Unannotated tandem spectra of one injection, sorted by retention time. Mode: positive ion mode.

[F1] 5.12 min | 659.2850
Large, > 33 %: 165.0895, 177.0534, 291.1336
Medium, 8–33 %: 178.0578, 265.1491, 323.0861, 439.1992, 445.3347, 484.2480, 657.3074
Small, ≤ 8 %: 184.0688, 193.0616, 409.3312, 545.3231

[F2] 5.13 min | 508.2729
Large, > 33 %: 151.0750
Medium, 8–33 %: 116.0732, 120.0789, 152.0815, 177.0863, 191.1088, 205.1245, 220.1448
Small, ≤ 8 %: 153.0884, 175.0782, 175.1188, 201.0943, 217.0887, 221.1279

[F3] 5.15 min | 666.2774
Large, > 33 %: 177.0550, 291.1320
Medium, 8–33 %: 178.0548, 292.1375
Small, ≤ 8 %: 165.0876, 248.1257, 325.1104, 439.1953, 473.3214, 621.9938

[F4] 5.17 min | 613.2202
Large, > 33 %: 177.0551
Medium, 8–33 %: 145.0293, 246.1065, 378.1015, 420.1412, 437.1733
Small, ≤ 8 %: 91.0558, 146.0360, 149.0581, 247.1154, 299.1526, 354.2604, 359.1958, 416.3094

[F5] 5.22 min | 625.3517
Large, > 33 %: 622.0292
Medium, 8–33 %: 540.0096, 623.0366
Small, ≤ 8 %: 130.0479, 415.9771, 541.0101, 558.0209, 625.3596

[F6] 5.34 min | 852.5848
Large, > 33 %: 361.2826, 379.2964
Medium, 8–33 %: 177.0521, 208.1422, 332.1998, 344.2622, 362.2893, 365.3157, 380.2969
Small, ≤ 8 %: 101.0696, 127.0407, 148.0593, 247.1172, 689.3992

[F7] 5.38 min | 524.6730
Large, > 33 %: 160.0423, 333.0905
Medium, 8–33 %: 106.0647, 161.0489, 200.0386, 208.1069, 217.0651, 259.0695, 346.2054, 351.2998, 398.1851, 508.3441
Small, ≤ 8 %: 174.0565, 334.0723

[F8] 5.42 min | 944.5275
Large, > 33 %: 423.3654, 441.3714
Medium, 8–33 %: 129.0524, 141.0135, 147.0684, 159.0237, 203.1772, 247.2059, 305.0874, 405.3563, 424.3638, 442.3753, 599.3975, 600.4006

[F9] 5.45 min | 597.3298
Large, > 33 %: 210.0914, 238.0862, 323.1773
Medium, 8–33 %: 211.0930, 239.0891, 256.0990, 324.1673, 351.1689
Small, ≤ 8 %: 86.0949, 116.0699, 228.0991, 295.1819, 352.1739, 369.1686

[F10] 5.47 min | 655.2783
Large, > 33 %: 655.2771
Medium, 8–33 %: 219.1685, 277.2188, 653.3327
Small, ≤ 8 %: 121.0677, 145.1211, 151.1151, 154.0896, 236.0583, 253.1959, 289.2107, 395.3311, 476.3332, 653.2971

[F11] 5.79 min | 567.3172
Large, > 33 %: 198.0896, 226.0860
Medium, 8–33 %: 151.0739, 199.0944, 227.0891, 339.1717
Small, ≤ 8 %: 116.0719, 170.0962, 175.0811, 191.1082, 229.1517, 311.1716

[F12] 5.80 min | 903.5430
Large, > 33 %: 589.3020, 590.3039
Medium, 8–33 %: 312.1927
Small, ≤ 8 %: 177.0543, 185.8487, 217.1289, 245.1026, 269.1622, 286.1709, 589.1996, 591.3034, 726.3021

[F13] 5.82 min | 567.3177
Large, > 33 %: 198.0913, 226.0864
Medium, 8–33 %: 145.0251, 227.0873, 339.1677, 527.2706
Small, ≤ 8 %: 120.0774, 133.0953, 167.0576, 185.1256, 295.1714, 358.2667, 564.3784, 565.3311

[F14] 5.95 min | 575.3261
Large, > 33 %: 271.1791
Medium, 8–33 %: 172.1139, 272.1801, 299.1760, 399.2509
Small, ≤ 8 %: 116.0736, 124.1078, 158.1003, 173.1289, 205.1278, 206.0931, 319.1834, 347.1714, 400.2594

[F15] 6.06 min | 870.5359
Large, > 33 %: 456.3328, 457.3343
Medium, 8–33 %: 458.3410
Small, ≤ 8 %: 113.0582, 120.0825, 216.1185, 287.0862, 293.2121, 333.1526, 444.1436, 561.3372, 589.2955, 706.2189, 753.3304

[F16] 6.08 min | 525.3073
Large, > 33 %: 184.0758, 269.1641
Medium, 8–33 %: 185.0753, 270.1650, 297.1556
Small, ≤ 8 %: 105.0685, 229.1550, 267.0165

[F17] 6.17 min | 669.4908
Large, > 33 %: 669.4885
Medium, 8–33 %: 165.0921
Small, ≤ 8 %: 127.0399, 129.1030, 203.1431, 262.1747, 271.2046, 279.2361, 315.1383, 355.0807, 429.3019, 453.3426, 622.0396, 654.3350

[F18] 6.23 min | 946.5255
Large, > 33 %: 229.1548, 263.1395, 315.1699, 412.2227, 462.2381, 525.3043, 569.3387, 577.2984, 603.3181, 716.3983, 831.4650, 832.4737
Medium, 8–33 %: 541.3401, 717.4109

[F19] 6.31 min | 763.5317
Large, > 33 %: 393.2608, 394.2632
Medium, 8–33 %: 391.2466, 392.2476
Small, ≤ 8 %: 159.1217, 177.0547, 299.1333, 372.2053

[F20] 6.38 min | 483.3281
Large, > 33 %: 104.1078, 184.0723
Medium, 8–33 %: 185.0762, 308.2931
Small, ≤ 8 %: 105.1123, 124.9975, 186.0749, 309.2983

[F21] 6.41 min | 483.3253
Large, > 33 %: 184.0726, 308.2949
Medium, 8–33 %: 86.0973, 104.1076, 185.0765, 309.3006, 310.2965
Small, ≤ 8 %: 81.0709, 124.9962, 186.0762, 206.1036

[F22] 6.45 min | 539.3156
Large, > 33 %: 104.1069, 483.2488
Medium, 8–33 %: 146.9799, 337.2730
Small, ≤ 8 %: 484.2509

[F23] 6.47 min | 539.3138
Large, > 33 %: 104.1075, 483.2463
Medium, 8–33 %: 484.2470
Small, ≤ 8 %: 86.0981, 146.9827, 337.2694

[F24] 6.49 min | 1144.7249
Large, > 33 %: 520.3390
Medium, 8–33 %: 104.1055, 521.3388
Small, ≤ 8 %: 522.3393

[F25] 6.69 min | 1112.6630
Large, > 33 %: 496.3371
Medium, 8–33 %: 104.1067, 184.0727, 497.3419, 518.3211
Small, ≤ 8 %: 498.3486, 519.3303

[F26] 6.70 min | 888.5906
Large, > 33 %: 104.1071, 518.3196
Medium, 8–33 %: 459.2468, 519.3253
Small, ≤ 8 %: 518.2317, 520.3331

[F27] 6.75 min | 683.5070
Large, > 33 %: 683.5066
Small, ≤ 8 %: 113.0981, 115.0831, 136.0748, 137.0436, 149.1312, 179.0351, 187.0605, 196.1323, 207.1695, 387.1204, 393.2627, 483.2804, 608.2863

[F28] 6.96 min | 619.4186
Large, > 33 %: 540.0095
Medium, 8–33 %: 165.0987, 317.2060, 393.9684, 413.9776, 415.9616, 416.9643, 441.3354, 455.9908, 457.9857, 475.9919, 477.9932, 539.9616, 558.0238

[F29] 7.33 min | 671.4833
Large, > 33 %: 319.2202, 375.2496
Medium, 8–33 %: 320.2224
Small, ≤ 8 %: 147.0800, 205.1086, 283.1036, 321.2345, 343.1100, 376.2590, 447.1310, 546.3459

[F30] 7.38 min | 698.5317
Large, > 33 %: 346.2712
Medium, 8–33 %: 347.2175, 347.2752, 375.2502
Small, ≤ 8 %: 375.2131, 376.2518

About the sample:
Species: Mus musculus
Mass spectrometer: maXis
Preparation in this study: Fecal extracts analysed by LC-MS/MS on a maXis qTOF instrument; solvent blanks were run between samples.
Study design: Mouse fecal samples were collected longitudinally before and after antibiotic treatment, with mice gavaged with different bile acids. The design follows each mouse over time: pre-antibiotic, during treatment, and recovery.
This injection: time: week 1; material: feces; treatment: antibiotics (ampicillin, vancomycin, neomycin, metronidazole) and bile acid gavage; method: maXis qTOF, LC-MS/MS
Data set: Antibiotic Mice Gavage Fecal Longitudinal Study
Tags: Bile Acids, Gavage Mice, Fecal Longitudinal
Repository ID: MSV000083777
